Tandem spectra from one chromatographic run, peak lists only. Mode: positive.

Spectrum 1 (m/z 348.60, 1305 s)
95.085 (523), 105.069 (802), 107.083 (796), 119.084 (868), 121.099 (646), 123.080 (687), 133.098 (657), 135.078 (596), 145.099 (734), 147.078 (569), 149.092 (649), 157.097 (602), 157.101 (595), 159.079 (570), 159.115 (632), 161.094 (585), 171.111 (515), 171.115 (550), 173.093 (512), 199.108 (521), 209.130 (529), 303.040 (588), 303.050 (749), 328.053 (831), 328.061 (639), 345.058 (916), 346.065 (999), 346.070 (829)

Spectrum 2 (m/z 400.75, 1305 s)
105.066 (531), 107.083 (938), 109.099 (727), 119.082 (788), 119.085 (594), 121.096 (665), 121.099 (690), 123.078 (633), 133.099 (999), 133.102 (771), 135.078 (757), 145.097 (735), 147.117 (566), 149.093 (610), 157.097 (588), 157.101 (557), 171.113 (623), 173.091 (543), 173.128 (590), 173.132 (545), 187.109 (590), 373.198 (591), 375.191 (551), 383.182 (610), 383.220 (565), 385.193 (538), 389.202 (551), 397.197 (700)

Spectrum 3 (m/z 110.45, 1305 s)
51.020 (84), 51.022 (190), 51.024 (108), 53.038 (93), 55.051 (69), 55.053 (125), 55.934 (896), 56.941 (156), 57.934 (483), 58.064 (999), 59.072 (306), 59.930 (187), 59.933 (63), 62.928 (244), 64.926 (73), 65.038 (166), 67.054 (100), 71.928 (159), 71.932 (61), 72.936 (464), 77.037 (415), 79.051 (181), 79.054 (175), 80.048 (82), 81.067 (59), 81.937 (785), 91.052 (317), 105.068 (143)

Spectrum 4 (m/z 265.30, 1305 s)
93.069 (424), 105.068 (999), 107.083 (643), 109.062 (422), 117.067 (507), 119.084 (981), 129.068 (474), 131.084 (712), 133.099 (550), 135.079 (463), 143.082 (920), 143.085 (913), 145.094 (446), 145.097 (800), 145.104 (613), 155.085 (582), 157.099 (830), 159.079 (440), 159.113 (643), 159.118 (510), 169.099 (626), 171.115 (804), 173.130 (430), 183.110 (519), 183.115 (424), 185.095 (417), 195.115 (529), 197.128 (456)

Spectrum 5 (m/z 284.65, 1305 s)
91.054 (502), 93.070 (481), 105.068 (749), 105.071 (660), 107.080 (479), 107.083 (745), 109.064 (476), 119.084 (999), 121.098 (512), 129.068 (475), 131.084 (729), 133.101 (568), 143.084 (735), 145.101 (831), 155.084 (522), 157.099 (572), 157.102 (732), 159.078 (518), 159.117 (517), 161.097 (528), 169.099 (592), 171.113 (882), 173.098 (525), 183.115 (726), 185.093 (511), 185.131 (471), 213.126 (486), 227.140 (538)

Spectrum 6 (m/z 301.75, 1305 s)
95.083 (762), 95.085 (612), 105.066 (736), 105.069 (726), 107.082 (999), 107.085 (644), 109.099 (670), 119.082 (611), 119.085 (703), 121.099 (738), 131.084 (690), 133.098 (619), 133.101 (808), 135.078 (666), 143.085 (667), 145.097 (851), 145.101 (741), 155.082 (570), 157.097 (724), 157.101 (848), 159.079 (533), 159.115 (814), 159.118 (526), 169.097 (567), 171.115 (775), 173.095 (497), 185.131 (512), 187.109 (533)

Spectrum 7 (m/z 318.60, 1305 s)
105.065 (527), 105.069 (585), 107.083 (999), 109.101 (506), 119.082 (892), 121.099 (618), 131.084 (460), 133.098 (534), 143.084 (587), 145.099 (658), 147.117 (415), 149.095 (477), 157.099 (852), 159.115 (610), 161.094 (467), 169.099 (408), 171.113 (488), 171.117 (448), 173.095 (444), 173.132 (423), 181.098 (516), 197.130 (426), 199.112 (485), 211.110 (426), 211.147 (464), 311.161 (464), 313.178 (623), 315.156 (450)

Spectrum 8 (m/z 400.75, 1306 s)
107.083 (721), 109.061 (657), 119.082 (999), 121.099 (947), 123.077 (675), 123.080 (694), 133.099 (921), 135.078 (866), 137.094 (621), 143.082 (682), 145.099 (974), 147.117 (691), 149.095 (696), 159.115 (717), 161.092 (865), 171.115 (903), 187.113 (615), 197.130 (643), 199.108 (621), 373.201 (705), 373.214 (728), 375.202 (616), 385.196 (936), 387.210 (637), 389.185 (631), 393.203 (663), 397.200 (638), 397.225 (632)

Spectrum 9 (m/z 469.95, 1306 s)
433.227 (764), 435.237 (686), 437.166 (688), 437.228 (692), 439.206 (901), 439.241 (999), 439.250 (694), 440.186 (697), 441.188 (675), 441.230 (741), 443.095 (699), 443.110 (695), 443.166 (675), 443.219 (701), 445.211 (717), 445.234 (681), 451.215 (675), 453.188 (751), 453.239 (675), 455.204 (831), 455.210 (839), 455.231 (695), 455.240 (707), 455.246 (744), 457.198 (745), 457.210 (839), 461.185 (716), 461.251 (715)

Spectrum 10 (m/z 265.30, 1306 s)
81.067 (411), 93.069 (464), 95.084 (470), 105.068 (958), 107.082 (545), 119.085 (999), 129.067 (538), 131.081 (605), 131.084 (870), 133.099 (543), 135.079 (407), 143.082 (999), 145.099 (883), 155.082 (568), 155.085 (501), 157.097 (929), 159.078 (512), 159.081 (423), 159.113 (869), 159.117 (704), 169.099 (639), 171.111 (575), 173.093 (500), 179.080 (461), 183.114 (425), 185.131 (480), 197.128 (442), 197.132 (510)

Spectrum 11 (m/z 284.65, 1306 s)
81.069 (529), 105.068 (883), 107.085 (667), 109.098 (590), 119.082 (999), 121.062 (502), 121.099 (683), 131.084 (691), 133.099 (832), 135.078 (540), 135.081 (611), 143.082 (706), 143.089 (566), 145.096 (731), 145.099 (774), 145.102 (713), 149.097 (556), 155.084 (646), 157.095 (580), 157.099 (819), 159.078 (529), 159.117 (755), 161.094 (508), 171.113 (549), 171.117 (606), 185.131 (498), 209.130 (643), 211.112 (579)

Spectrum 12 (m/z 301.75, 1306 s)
81.067 (515), 93.067 (454), 95.083 (500), 105.068 (635), 107.082 (678), 109.096 (482), 109.099 (470), 119.084 (999), 119.087 (803), 121.098 (701), 131.082 (634), 133.101 (702), 143.080 (535), 143.085 (620), 145.097 (743), 145.101 (563), 157.095 (608), 157.099 (701), 157.103 (496), 159.113 (593), 169.097 (504), 171.113 (636), 173.096 (495), 173.130 (535), 183.114 (655), 187.111 (499), 197.130 (462), 211.110 (475)

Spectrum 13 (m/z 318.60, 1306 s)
55.053 (593), 81.067 (735), 105.069 (851), 107.083 (766), 119.084 (877), 121.064 (623), 121.099 (664), 131.082 (999), 133.099 (638), 135.078 (569), 143.082 (898), 143.085 (712), 145.097 (676), 145.101 (964), 149.095 (539), 157.101 (829), 159.115 (683), 169.099 (683), 171.113 (771), 173.095 (695), 179.082 (578), 183.115 (866), 187.107 (714), 195.115 (642), 197.126 (666), 313.178 (596), 313.183 (695), 315.168 (546)

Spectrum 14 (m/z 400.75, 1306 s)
105.066 (890), 107.085 (794), 109.061 (769), 119.085 (864), 121.099 (965), 123.078 (859), 131.084 (714), 133.098 (834), 135.078 (999), 135.083 (824), 145.097 (864), 149.093 (741), 157.101 (799), 161.092 (823), 161.096 (759), 171.113 (755), 173.093 (903), 173.096 (748), 173.132 (720), 185.091 (754), 189.089 (742), 209.128 (711), 373.192 (824), 375.188 (711), 383.168 (725), 389.188 (725), 389.218 (828), 393.203 (790)

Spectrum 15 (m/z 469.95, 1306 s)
119.082 (720), 121.099 (999), 135.078 (849), 159.115 (667), 175.108 (762), 435.225 (711), 437.222 (678), 439.203 (859), 439.212 (799), 439.253 (691), 441.221 (708), 441.241 (646), 443.208 (735), 447.198 (661), 447.204 (677), 447.245 (740), 451.229 (673), 453.218 (646), 455.217 (666), 457.199 (709), 457.217 (713), 457.253 (651), 459.218 (703), 459.236 (768), 459.242 (695), 461.254 (675), 463.240 (704), 467.240 (722)

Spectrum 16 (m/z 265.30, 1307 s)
55.053 (442), 81.067 (595), 93.069 (448), 95.083 (499), 105.068 (999), 107.082 (568), 107.085 (532), 117.069 (464), 119.082 (868), 129.067 (491), 129.070 (521), 131.082 (799), 133.099 (517), 141.067 (533), 142.073 (461), 142.076 (492), 143.082 (843), 145.099 (927), 145.102 (678), 155.082 (527), 157.099 (839), 159.078 (568), 159.113 (692), 159.117 (579), 169.099 (637), 171.115 (586), 171.118 (719), 183.114 (556)

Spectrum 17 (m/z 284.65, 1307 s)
69.069 (475), 95.084 (453), 105.068 (874), 107.083 (650), 107.086 (524), 119.082 (923), 121.099 (693), 123.078 (501), 129.068 (597), 131.086 (680), 133.098 (873), 135.078 (482), 135.081 (517), 143.084 (520), 143.087 (449), 145.097 (999), 157.099 (660), 159.078 (501), 159.113 (714), 161.094 (470), 169.099 (536), 171.115 (672), 171.118 (520), 173.095 (454), 183.112 (466), 183.115 (581), 185.129 (490), 197.130 (460)

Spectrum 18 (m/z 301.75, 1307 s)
95.084 (502), 105.066 (773), 105.069 (999), 107.085 (750), 119.085 (784), 121.099 (526), 123.077 (478), 131.082 (775), 131.086 (643), 133.098 (723), 133.101 (482), 135.078 (548), 143.080 (578), 143.084 (620), 143.087 (655), 145.097 (785), 145.101 (686), 147.115 (592), 157.099 (698), 159.111 (513), 161.099 (511), 171.117 (625), 181.098 (551), 183.117 (579), 195.113 (534), 199.106 (478), 209.130 (513), 299.164 (636)

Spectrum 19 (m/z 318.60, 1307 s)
95.085 (503), 105.068 (646), 107.085 (763), 119.084 (781), 119.087 (732), 121.101 (626), 133.098 (579), 133.102 (631), 135.081 (502), 143.084 (847), 145.097 (727), 145.101 (599), 157.097 (999), 157.101 (687), 159.113 (577), 161.092 (630), 163.110 (636), 173.093 (511), 183.117 (556), 197.136 (501), 199.110 (685), 201.086 (529), 213.126 (544), 313.175 (547), 313.180 (552), 315.156 (502), 315.186 (511), 315.193 (562)

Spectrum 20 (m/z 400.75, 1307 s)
105.069 (712), 107.083 (989), 109.099 (680), 119.082 (999), 119.087 (683), 121.098 (774), 131.082 (728), 133.099 (773), 135.076 (669), 135.079 (584), 145.099 (689), 147.112 (661), 149.092 (767), 149.095 (637), 157.099 (587), 159.117 (712), 161.092 (635), 173.130 (702), 371.172 (586), 373.198 (605), 373.203 (751), 375.207 (830), 375.216 (635), 379.218 (616), 381.198 (748), 383.182 (576), 385.193 (579), 393.211 (598)

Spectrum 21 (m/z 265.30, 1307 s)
95.083 (455), 105.068 (872), 107.083 (677), 107.086 (450), 117.067 (434), 119.084 (999), 121.098 (590), 129.067 (527), 131.079 (497), 131.084 (772), 133.098 (542), 133.101 (449), 143.084 (859), 145.099 (763), 147.078 (541), 155.084 (590), 157.099 (819), 159.076 (407), 159.080 (409), 159.113 (619), 169.095 (486), 169.099 (565), 171.113 (642), 171.118 (513), 173.093 (437), 173.097 (558), 183.114 (476), 183.117 (441)

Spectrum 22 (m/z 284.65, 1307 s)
81.067 (472), 93.069 (470), 95.084 (650), 105.068 (910), 107.081 (478), 107.083 (826), 109.099 (476), 119.084 (758), 121.101 (679), 129.065 (481), 131.082 (543), 133.101 (556), 135.078 (530), 143.080 (999), 143.084 (719), 145.099 (859), 155.085 (486), 157.099 (783), 159.113 (600), 161.090 (530), 169.097 (570), 171.113 (570), 171.117 (598), 175.110 (530), 183.116 (576), 185.091 (500), 197.128 (502), 215.141 (481)

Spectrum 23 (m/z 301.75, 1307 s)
55.053 (554), 105.068 (999), 105.071 (769), 107.082 (821), 119.084 (888), 121.062 (535), 121.098 (855), 121.101 (666), 131.086 (870), 133.099 (784), 133.102 (591), 143.080 (626), 145.101 (918), 147.076 (872), 155.084 (613), 157.097 (991), 159.080 (564), 159.111 (543), 159.115 (634), 161.094 (597), 169.101 (613), 171.113 (652), 171.117 (881), 187.109 (573), 195.113 (587), 197.128 (663), 199.108 (792), 239.139 (558)

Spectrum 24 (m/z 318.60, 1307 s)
81.070 (544), 93.067 (503), 95.084 (473), 105.068 (596), 107.082 (908), 119.084 (999), 121.101 (568), 123.077 (498), 131.081 (499), 131.084 (532), 133.099 (525), 143.080 (587), 143.084 (622), 145.099 (886), 157.101 (583), 159.113 (569), 159.117 (662), 169.097 (490), 171.115 (565), 173.093 (545), 183.116 (663), 185.093 (477), 195.115 (470), 209.128 (524), 311.164 (543), 313.173 (526), 313.178 (631), 315.193 (545)

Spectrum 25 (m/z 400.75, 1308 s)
107.085 (755), 109.062 (665), 119.084 (902), 121.099 (999), 131.084 (719), 133.096 (693), 133.101 (959), 135.078 (674), 143.085 (697), 145.097 (995), 145.101 (792), 149.099 (656), 157.097 (648), 159.113 (678), 161.092 (680), 163.106 (761), 163.110 (922), 187.113 (719), 279.173 (640), 373.187 (666), 373.193 (688), 373.201 (643), 375.202 (700), 381.203 (813), 385.221 (770), 389.205 (679), 393.170 (665), 395.182 (764)

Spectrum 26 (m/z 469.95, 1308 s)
107.082 (708), 119.081 (691), 121.099 (999), 159.115 (700), 437.216 (836), 437.231 (884), 439.200 (850), 439.206 (789), 441.218 (782), 441.224 (819), 441.230 (792), 441.253 (705), 443.013 (699), 445.217 (872), 445.232 (804), 447.219 (807), 447.248 (788), 449.219 (699), 449.246 (691), 451.215 (701), 455.202 (692), 455.223 (756), 457.250 (744), 459.236 (839), 460.205 (719), 461.218 (794), 465.215 (705), 467.228 (899)

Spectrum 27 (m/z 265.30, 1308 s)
81.070 (469), 105.066 (974), 105.071 (652), 107.082 (508), 117.066 (439), 119.084 (999), 129.067 (529), 131.082 (797), 133.098 (541), 143.082 (580), 143.085 (504), 145.096 (756), 145.099 (815), 145.102 (552), 155.080 (441), 155.084 (490), 157.097 (896), 159.076 (450), 159.080 (481), 159.111 (585), 159.115 (631), 159.118 (568), 169.097 (468), 169.101 (482), 171.113 (596), 171.117 (539), 173.128 (461), 183.114 (461)

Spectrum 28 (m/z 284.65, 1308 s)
81.070 (605), 95.085 (561), 105.066 (955), 107.083 (823), 107.088 (569), 109.061 (525), 109.099 (564), 119.081 (789), 119.084 (913), 121.062 (557), 121.096 (596), 121.102 (595), 131.081 (882), 131.084 (992), 133.098 (839), 143.082 (714), 145.097 (999), 147.078 (561), 147.115 (521), 157.096 (674), 157.101 (682), 159.113 (769), 169.099 (554), 171.113 (613), 171.117 (711), 173.132 (521), 183.114 (738), 201.124 (591)

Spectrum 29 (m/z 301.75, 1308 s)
81.069 (644), 95.083 (542), 105.068 (839), 107.082 (728), 107.085 (627), 119.084 (999), 131.082 (834), 131.086 (590), 133.099 (853), 137.095 (505), 143.085 (759), 145.099 (851), 145.102 (653), 147.079 (589), 155.082 (531), 157.099 (829), 159.080 (630), 159.115 (585), 169.101 (636), 171.117 (637), 173.097 (540), 173.130 (531), 183.114 (493), 185.129 (629), 195.115 (543), 199.110 (602), 205.119 (515), 237.125 (519)

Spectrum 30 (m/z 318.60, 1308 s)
105.066 (642), 107.082 (747), 107.086 (628), 109.099 (543), 119.082 (583), 121.099 (488), 123.077 (633), 131.084 (867), 133.101 (999), 143.084 (585), 145.097 (680), 145.101 (560), 147.113 (536), 147.117 (525), 157.101 (515), 159.111 (560), 159.115 (544), 169.101 (672), 171.113 (541), 183.116 (554), 187.109 (591), 195.115 (597), 311.159 (549), 313.180 (659), 313.188 (504), 315.158 (641), 315.188 (626), 315.196 (639)

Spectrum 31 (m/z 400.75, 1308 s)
105.068 (792), 107.082 (999), 119.082 (708), 119.085 (824), 121.098 (725), 133.099 (947), 135.079 (748), 145.096 (671), 145.099 (839), 149.092 (724), 157.099 (673), 159.111 (726), 159.115 (760), 161.096 (686), 173.093 (647), 173.130 (590), 185.129 (669), 187.111 (631), 197.128 (631), 201.122 (635), 373.157 (631), 375.186 (597), 381.214 (609), 385.196 (661), 387.177 (585), 389.191 (628), 393.203 (701), 399.217 (641)

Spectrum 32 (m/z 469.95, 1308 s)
119.085 (676), 121.098 (679), 149.094 (633), 161.092 (652), 435.205 (653), 437.190 (746), 437.219 (644), 439.218 (999), 441.212 (679), 441.230 (971), 443.016 (713), 443.196 (666), 443.223 (759), 443.246 (761), 445.193 (676), 447.219 (847), 449.213 (672), 449.228 (770), 449.266 (806), 453.179 (660), 453.218 (696), 455.232 (887), 457.232 (665), 459.206 (691), 459.242 (862), 461.191 (766), 461.236 (663), 467.274 (630)

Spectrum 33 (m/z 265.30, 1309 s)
55.052 (451), 91.054 (581), 105.066 (958), 105.069 (928), 107.085 (747), 117.069 (454), 119.084 (938), 121.099 (612), 129.068 (610), 131.084 (797), 133.098 (634), 142.076 (513), 143.085 (971), 145.099 (911), 147.113 (449), 155.082 (722), 157.099 (845), 159.080 (558), 159.111 (548), 159.115 (703), 169.102 (497), 171.115 (999), 173.130 (541), 181.102 (513), 183.116 (487), 185.129 (481), 197.132 (457), 211.106 (505)

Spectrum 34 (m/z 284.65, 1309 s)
81.066 (526), 81.069 (601), 91.052 (524), 93.070 (571), 105.066 (772), 105.069 (985), 107.083 (698), 119.084 (999), 121.099 (564), 123.080 (473), 129.068 (474), 131.084 (758), 131.087 (607), 133.096 (566), 133.099 (498), 135.079 (478), 143.084 (801), 145.099 (859), 147.112 (557), 155.084 (479), 157.096 (533), 157.099 (764), 159.115 (619), 161.094 (669), 171.115 (717), 183.116 (618), 195.115 (674), 201.126 (579)

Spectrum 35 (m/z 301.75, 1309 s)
81.067 (603), 95.083 (543), 105.069 (999), 107.081 (584), 119.081 (710), 119.085 (817), 131.084 (808), 133.096 (557), 143.080 (636), 143.084 (749), 143.087 (740), 145.096 (576), 145.099 (671), 145.102 (740), 155.085 (580), 157.101 (785), 159.117 (607), 161.094 (539), 169.099 (617), 171.115 (621), 173.095 (574), 183.114 (626), 183.117 (559), 185.129 (543), 195.117 (558), 199.110 (535), 209.134 (532), 211.112 (558)

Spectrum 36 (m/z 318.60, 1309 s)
95.084 (654), 105.068 (710), 107.085 (774), 119.082 (999), 119.087 (688), 121.065 (552), 121.098 (691), 121.101 (567), 131.082 (753), 131.086 (793), 133.099 (868), 143.080 (654), 143.084 (597), 145.099 (668), 145.102 (539), 155.084 (613), 157.099 (817), 159.113 (620), 169.097 (656), 171.113 (791), 171.117 (581), 183.114 (620), 183.117 (681), 185.127 (659), 213.128 (551), 311.159 (642), 313.178 (807), 315.196 (565)

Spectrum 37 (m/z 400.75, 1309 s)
105.066 (745), 107.081 (960), 107.083 (918), 109.099 (782), 119.082 (999), 119.087 (749), 133.098 (942), 135.079 (817), 157.099 (911), 159.113 (876), 171.111 (663), 173.133 (665), 183.116 (699), 197.128 (705), 209.132 (678), 373.190 (824), 373.198 (744), 373.203 (716), 375.186 (697), 375.210 (703), 381.214 (696), 385.207 (744), 391.193 (763), 395.213 (709), 395.218 (945), 397.200 (687), 397.231 (830), 399.208 (719)

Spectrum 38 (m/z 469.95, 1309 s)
434.233 (647), 437.234 (813), 439.177 (641), 439.206 (737), 439.215 (700), 439.224 (887), 439.238 (673), 441.183 (722), 441.212 (650), 441.227 (872), 443.013 (660), 443.019 (946), 443.208 (654), 443.220 (709), 443.237 (640), 449.231 (999), 455.196 (944), 455.214 (805), 455.247 (663), 457.223 (721), 457.232 (742), 459.188 (647), 459.239 (669), 459.251 (898), 461.236 (654), 463.186 (723), 465.228 (826), 467.243 (706)

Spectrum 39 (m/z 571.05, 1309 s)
511.237 (573), 513.283 (773), 515.190 (537), 515.212 (591), 515.228 (654), 515.238 (555), 515.260 (999), 517.235 (751), 517.247 (767), 517.270 (620), 521.224 (624), 525.222 (526), 525.228 (642), 525.251 (557), 527.222 (640), 527.232 (522), 527.254 (559), 529.229 (601), 529.245 (544), 531.243 (557), 531.265 (568), 535.286 (573), 539.236 (547), 541.275 (539), 543.260 (572), 545.238 (528), 553.263 (613), 569.237 (642)

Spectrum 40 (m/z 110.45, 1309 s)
51.022 (170), 53.037 (73), 53.937 (63), 55.052 (132), 55.933 (999), 56.940 (199), 57.934 (586), 58.064 (977), 59.072 (284), 59.929 (200), 62.928 (260), 64.925 (84), 64.927 (62), 65.037 (163), 67.053 (101), 71.928 (172), 72.936 (484), 77.037 (371), 79.051 (153), 79.940 (82), 80.048 (81), 81.935 (784), 91.052 (309), 98.960 (54), 103.049 (56), 103.054 (70), 105.068 (134), 105.071 (83)

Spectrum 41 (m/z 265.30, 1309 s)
81.067 (515), 91.052 (489), 105.066 (854), 105.069 (934), 107.083 (752), 117.066 (505), 119.084 (999), 121.101 (588), 128.061 (482), 129.065 (571), 129.070 (552), 131.082 (892), 133.099 (791), 135.079 (499), 142.076 (562), 143.084 (907), 145.099 (938), 155.084 (719), 157.101 (944), 159.115 (832), 161.094 (484), 169.099 (775), 171.115 (938), 173.093 (613), 181.096 (488), 183.114 (568), 187.111 (492), 259.100 (513)

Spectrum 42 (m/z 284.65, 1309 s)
81.067 (545), 95.083 (585), 105.069 (695), 107.082 (666), 107.085 (677), 109.098 (598), 119.079 (586), 119.084 (986), 121.064 (544), 121.098 (534), 121.101 (629), 123.077 (607), 123.080 (538), 131.082 (889), 133.099 (604), 135.079 (550), 143.082 (783), 145.097 (933), 145.101 (999), 157.097 (839), 161.094 (526), 169.099 (552), 171.113 (569), 183.114 (664), 183.117 (548), 197.130 (546), 201.126 (528), 233.071 (624)

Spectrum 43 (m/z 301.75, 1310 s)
105.068 (909), 107.081 (651), 107.083 (865), 109.062 (739), 109.099 (611), 119.082 (999), 121.064 (672), 121.099 (714), 131.082 (586), 133.099 (836), 133.103 (612), 135.076 (584), 143.082 (776), 143.087 (630), 145.099 (879), 157.097 (878), 159.115 (703), 169.099 (844), 171.111 (667), 171.115 (692), 173.093 (691), 173.098 (570), 175.110 (645), 183.116 (682), 195.115 (698), 209.130 (602), 297.145 (677), 299.164 (640)

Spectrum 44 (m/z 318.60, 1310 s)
81.069 (515), 105.066 (772), 105.071 (588), 107.085 (605), 109.099 (599), 119.081 (820), 119.085 (837), 121.098 (692), 131.082 (487), 131.086 (667), 133.096 (654), 133.099 (488), 135.079 (547), 143.082 (658), 145.099 (999), 147.117 (628), 149.095 (558), 157.097 (668), 159.115 (781), 169.097 (515), 171.109 (485), 171.115 (682), 173.097 (527), 183.116 (565), 197.128 (530), 199.108 (542), 313.178 (601), 315.166 (526)

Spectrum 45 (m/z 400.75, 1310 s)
81.067 (661), 105.068 (853), 107.083 (673), 109.065 (875), 109.101 (885), 119.084 (837), 121.096 (672), 121.099 (831), 133.098 (921), 133.101 (883), 135.079 (797), 135.115 (641), 145.099 (999), 145.102 (726), 157.099 (773), 159.078 (688), 159.113 (878), 161.096 (967), 185.131 (704), 187.109 (648), 189.125 (655), 225.059 (629), 225.063 (687), 268.071 (802), 268.076 (739), 385.205 (703), 387.185 (693), 399.183 (639)

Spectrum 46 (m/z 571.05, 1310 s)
513.239 (642), 513.248 (524), 515.216 (896), 515.222 (588), 515.232 (589), 515.247 (713), 515.254 (537), 515.267 (738), 523.213 (578), 523.252 (579), 525.244 (801), 525.251 (648), 525.261 (583), 527.228 (510), 527.241 (526), 529.196 (510), 529.229 (577), 529.238 (552), 531.256 (578), 535.240 (634), 537.239 (517), 539.236 (573), 541.233 (584), 543.243 (528), 545.192 (511), 545.222 (999), 551.214 (525), 559.289 (516)

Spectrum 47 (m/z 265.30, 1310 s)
81.069 (527), 91.051 (422), 91.055 (416), 105.066 (839), 105.069 (697), 105.072 (478), 107.083 (629), 119.084 (999), 129.067 (504), 131.082 (537), 131.086 (528), 133.098 (444), 133.101 (411), 142.073 (418), 142.078 (408), 143.082 (722), 145.099 (742), 155.084 (529), 157.097 (653), 157.101 (614), 159.078 (417), 159.115 (558), 169.101 (564), 171.113 (658), 171.118 (517), 173.093 (458), 183.112 (406), 187.109 (543)

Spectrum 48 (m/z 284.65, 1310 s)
105.065 (628), 105.069 (706), 107.082 (573), 107.086 (544), 119.081 (588), 119.084 (595), 121.099 (559), 123.077 (472), 131.082 (730), 137.094 (447), 143.080 (561), 143.084 (606), 145.099 (999), 147.113 (654), 155.082 (482), 155.085 (470), 157.099 (908), 159.113 (580), 161.094 (449), 169.097 (537), 171.117 (631), 173.130 (517), 181.102 (689), 183.112 (456), 183.116 (553), 187.111 (457), 201.122 (559), 233.071 (667)

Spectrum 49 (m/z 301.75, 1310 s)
105.066 (814), 107.083 (836), 109.061 (501), 119.079 (455), 119.084 (860), 121.099 (787), 131.082 (999), 133.098 (620), 133.101 (776), 135.079 (573), 143.084 (665), 145.099 (790), 149.094 (519), 155.082 (477), 157.097 (875), 157.101 (743), 159.113 (578), 159.117 (476), 161.094 (591), 169.097 (564), 171.115 (734), 175.110 (493), 181.098 (542), 183.116 (581), 195.113 (537), 197.130 (523), 199.104 (498), 299.159 (754)

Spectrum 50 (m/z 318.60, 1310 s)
69.069 (642), 93.069 (621), 105.066 (800), 107.083 (800), 119.084 (987), 131.086 (901), 133.099 (680), 135.076 (626), 145.099 (843), 157.096 (743), 157.101 (952), 157.104 (640), 159.113 (999), 169.099 (850), 171.115 (933), 183.114 (766), 185.131 (674), 195.115 (655), 197.130 (924), 197.134 (627), 199.108 (795), 211.110 (683), 213.126 (621), 311.159 (671), 313.178 (846), 315.176 (653), 315.188 (975), 315.193 (697)

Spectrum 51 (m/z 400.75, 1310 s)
107.082 (650), 107.085 (637), 109.064 (606), 109.099 (667), 119.084 (674), 121.098 (707), 133.096 (555), 133.101 (716), 135.074 (575), 135.078 (679), 145.099 (675), 149.092 (565), 157.099 (730), 159.113 (531), 161.099 (543), 173.095 (630), 224.058 (832), 224.062 (719), 225.066 (922), 267.063 (736), 267.070 (788), 268.069 (831), 268.076 (999), 375.200 (586), 385.194 (569), 387.213 (574), 389.185 (533), 393.201 (527)

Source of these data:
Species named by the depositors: Water
Run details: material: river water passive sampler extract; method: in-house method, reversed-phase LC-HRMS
